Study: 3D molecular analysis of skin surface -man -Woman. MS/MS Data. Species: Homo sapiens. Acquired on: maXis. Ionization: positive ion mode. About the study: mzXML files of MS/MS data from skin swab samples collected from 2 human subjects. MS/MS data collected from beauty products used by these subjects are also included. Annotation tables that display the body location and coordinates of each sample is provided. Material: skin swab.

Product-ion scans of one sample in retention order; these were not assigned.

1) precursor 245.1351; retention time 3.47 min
│ mz │ height │
│ 97.0997 │ 0.35 │
│ 125.0901 │ 0.33 │
│ 135.0489 │ 0.15 │
│ 160.8714 │ 0.37 │
│ 171.1008 │ 0.43 │
│ 187.0874 │ 0.30 │
│ 200.1804 │ 0.30 │
│ 201.1333 │ 0.31 │
│ 203.0801 │ 0.42 │
│ 211.1285 │ 0.45 │
│ 213.0445 │ 0.39 │
│ 213.1142 │ 0.10 │
│ 229.1927 │ 0.30 │
│ 243.2848 │ 0.12 │
│ 245.1339 │ 1.00 │

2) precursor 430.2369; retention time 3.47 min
│ mz │ height │
│ 99.0443 │ 0.11 │
│ 102.0979 │ 0.15 │
│ 115.0373 │ 0.29 │
│ 123.1158 │ 0.18 │
│ 147.0425 │ 0.10 │
│ 156.1061 │ 0.10 │
│ 159.0631 │ 0.20 │
│ 175.0371 │ 0.11 │
│ 186.1467 │ 0.11 │
│ 215.0917 │ 0.10 │
│ 216.1244 │ 0.39 │
│ 276.9638 │ 0.09 │
│ 327.0795 │ 0.12 │
│ 344.9814 │ 0.10 │
│ 396.0594 │ 0.12 │
│ 411.2303 │ 0.09 │
│ 411.9086 │ 0.11 │
│ 414.9033 │ 0.12 │
│ 424.2262 │ 0.11 │
│ 424.7232 │ 0.10 │
│ 425.0022 │ 0.10 │
│ 430.2426 │ 1.00 │

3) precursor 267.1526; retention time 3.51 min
│ mz │ height │
│ 107.8884 │ 0.59 │
│ 173.0520 │ 0.93 │
│ 207.1391 │ 0.31 │
│ 208.0539 │ 0.87 │
│ 221.1587 │ 0.96 │
│ 226.7614 │ 1.00 │
│ 234.9962 │ 0.76 │
│ 239.8972 │ 0.91 │
│ 249.1059 │ 0.26 │
│ 249.1436 │ 0.54 │
│ 250.1185 │ 0.67 │
│ 251.1930 │ 0.48 │
│ 259.8883 │ 0.91 │
│ 265.1479 │ 0.98 │

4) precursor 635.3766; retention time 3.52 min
│ mz │ height │
│ 104.9910 │ 0.32 │
│ 133.0800 │ 0.55 │
│ 177.1133 │ 0.79 │
│ 201.1445 │ 0.51 │
│ 203.0999 │ 0.36 │
│ 223.0661 │ 0.46 │
│ 225.0712 │ 0.40 │
│ 248.0421 │ 0.35 │
│ 267.1466 │ 0.37 │
│ 273.0163 │ 0.36 │
│ 286.1040 │ 0.34 │
│ 298.9781 │ 0.48 │
│ 311.0465 │ 0.32 │
│ 317.0635 │ 0.36 │
│ 337.0935 │ 0.36 │
│ 353.2295 │ 0.32 │
│ 357.0479 │ 0.34 │
│ 363.1286 │ 0.36 │
│ 391.1865 │ 0.38 │
│ 393.1879 │ 0.34 │
│ 498.8855 │ 0.38 │
│ 635.3807 │ 1.00 │

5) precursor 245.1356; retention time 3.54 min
│ mz │ height │
│ 77.9579 │ 0.18 │
│ 97.0977 │ 0.15 │
│ 125.0968 │ 0.48 │
│ 135.0466 │ 0.13 │
│ 140.8862 │ 0.27 │
│ 143.1014 │ 0.21 │
│ 161.0229 │ 0.20 │
│ 167.0129 │ 0.08 │
│ 171.0993 │ 0.36 │
│ 171.1316 │ 0.09 │
│ 188.8584 │ 0.15 │
│ 189.1095 │ 0.18 │
│ 205.0789 │ 0.25 │
│ 227.1288 │ 0.60 │
│ 228.1483 │ 0.21 │
│ 229.1565 │ 0.17 │
│ 230.1579 │ 0.30 │
│ 243.0831 │ 0.22 │
│ 245.1369 │ 1.00 │

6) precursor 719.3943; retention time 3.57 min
│ mz │ height │
│ 133.0855 │ 0.37 │
│ 155.0705 │ 0.35 │
│ 167.1236 │ 0.51 │
│ 181.0497 │ 0.44 │
│ 206.0493 │ 0.38 │
│ 207.0505 │ 0.38 │
│ 260.1004 │ 0.43 │
│ 261.1318 │ 0.39 │
│ 268.8623 │ 0.33 │
│ 294.0807 │ 0.38 │
│ 303.1398 │ 0.36 │
│ 309.1786 │ 0.47 │
│ 330.1104 │ 0.35 │
│ 393.1931 │ 0.40 │
│ 432.1700 │ 0.39 │
│ 474.1451 │ 0.41 │
│ 490.0872 │ 0.46 │
│ 521.0935 │ 0.46 │
│ 551.9935 │ 0.34 │
│ 701.4213 │ 0.34 │
│ 717.3616 │ 0.54 │
│ 719.3994 │ 1.00 │

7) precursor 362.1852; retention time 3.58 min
│ mz │ height │
│ 129.0524 │ 0.07 │
│ 163.0750 │ 0.07 │
│ 189.0966 │ 0.07 │
│ 192.0224 │ 0.07 │
│ 198.1244 │ 0.09 │
│ 210.1147 │ 0.08 │
│ 241.1383 │ 0.07 │
│ 248.0141 │ 0.08 │
│ 258.0276 │ 0.07 │
│ 287.1421 │ 0.07 │
│ 298.1702 │ 0.07 │
│ 310.0920 │ 0.14 │
│ 310.1943 │ 0.08 │
│ 318.1531 │ 0.08 │
│ 347.1550 │ 0.08 │
│ 349.1790 │ 0.08 │
│ 351.1990 │ 0.14 │
│ 351.7023 │ 0.12 │
│ 357.1309 │ 0.10 │
│ 360.1748 │ 0.50 │
│ 360.2077 │ 0.15 │
│ 362.1905 │ 1.00 │

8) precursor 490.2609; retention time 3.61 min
│ mz │ height │
│ 133.0879 │ 0.18 │
│ 189.1295 │ 0.17 │
│ 221.1058 │ 0.17 │
│ 244.1365 │ 0.18 │
│ 261.0291 │ 0.16 │
│ 265.0901 │ 0.16 │
│ 265.1614 │ 0.18 │
│ 305.1593 │ 0.27 │
│ 349.1812 │ 0.22 │
│ 371.6940 │ 0.16 │
│ 405.0946 │ 0.20 │
│ 434.2354 │ 0.20 │
│ 437.2601 │ 0.18 │
│ 449.1136 │ 0.17 │
│ 457.6915 │ 0.17 │
│ 460.2286 │ 0.18 │
│ 468.2479 │ 0.17 │
│ 479.2751 │ 0.19 │
│ 479.7819 │ 0.22 │
│ 487.7814 │ 0.17 │
│ 488.2738 │ 0.19 │
│ 490.2679 │ 1.00 │

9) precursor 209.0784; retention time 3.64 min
│ mz │ height │
│ 76.0508 │ 0.23 │
│ 85.0799 │ 0.14 │
│ 107.0590 │ 0.20 │
│ 107.0838 │ 0.24 │
│ 117.0389 │ 0.29 │
│ 120.0532 │ 0.28 │
│ 134.0356 │ 0.29 │
│ 148.0484 │ 0.26 │
│ 153.0892 │ 0.18 │
│ 153.1212 │ 0.21 │
│ 167.0054 │ 0.25 │
│ 167.1037 │ 0.31 │
│ 171.1045 │ 0.23 │
│ 177.0521 │ 0.24 │
│ 178.0516 │ 0.12 │
│ 181.0820 │ 0.26 │
│ 182.8352 │ 0.11 │
│ 187.0849 │ 0.25 │
│ 191.0312 │ 0.09 │
│ 191.0945 │ 0.29 │
│ 191.9098 │ 0.22 │
│ 209.0798 │ 1.00 │

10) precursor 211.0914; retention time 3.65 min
│ mz │ height │
│ 77.0905 │ 0.12 │
│ 119.0498 │ 0.13 │
│ 120.0858 │ 0.11 │
│ 121.0956 │ 0.16 │
│ 131.1158 │ 0.10 │
│ 132.0519 │ 0.17 │
│ 139.1129 │ 0.19 │
│ 153.0964 │ 0.11 │
│ 159.0263 │ 0.12 │
│ 176.1528 │ 0.19 │
│ 188.8229 │ 0.11 │
│ 191.0632 │ 0.13 │
│ 193.1612 │ 0.14 │
│ 194.1189 │ 0.12 │
│ 209.0960 │ 0.16 │
│ 209.1233 │ 0.13 │
│ 211.0926 │ 1.00 │

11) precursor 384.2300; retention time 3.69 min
│ mz │ height │
│ 123.0439 │ 0.43 │
│ 124.0793 │ 0.41 │
│ 133.0841 │ 0.62 │
│ 136.0523 │ 0.64 │
│ 138.0632 │ 0.48 │
│ 176.0999 │ 0.42 │
│ 199.1212 │ 0.43 │
│ 223.1731 │ 0.54 │
│ 243.1451 │ 0.47 │
│ 267.1190 │ 0.46 │
│ 268.0632 │ 0.42 │
│ 290.6840 │ 0.47 │
│ 295.1977 │ 0.44 │
│ 307.1972 │ 0.41 │
│ 330.0884 │ 0.47 │
│ 338.1834 │ 0.54 │
│ 340.1885 │ 0.66 │
│ 364.1535 │ 0.55 │
│ 381.2257 │ 0.52 │
│ 382.1822 │ 0.49 │
│ 382.2171 │ 1.00 │
│ 384.2345 │ 0.68 │

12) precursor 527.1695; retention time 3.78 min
│ mz │ height │
│ 110.0408 │ 0.08 │
│ 125.0679 │ 0.07 │
│ 150.1261 │ 0.07 │
│ 151.0396 │ 0.08 │
│ 153.0537 │ 0.08 │
│ 154.0608 │ 0.08 │
│ 172.1029 │ 0.07 │
│ 181.0496 │ 1.00 │
│ 182.0539 │ 0.23 │
│ 185.0829 │ 0.31 │
│ 200.0706 │ 0.09 │
│ 205.0761 │ 0.08 │
│ 325.0894 │ 0.19 │
│ 342.2843 │ 0.08 │
│ 343.0966 │ 0.38 │
│ 378.1140 │ 0.08 │
│ 391.2181 │ 0.11 │
│ 477.6880 │ 0.09 │
│ 492.2583 │ 0.17 │
│ 500.5231 │ 0.11 │
│ 519.2866 │ 0.07 │
│ 523.8275 │ 0.10 │
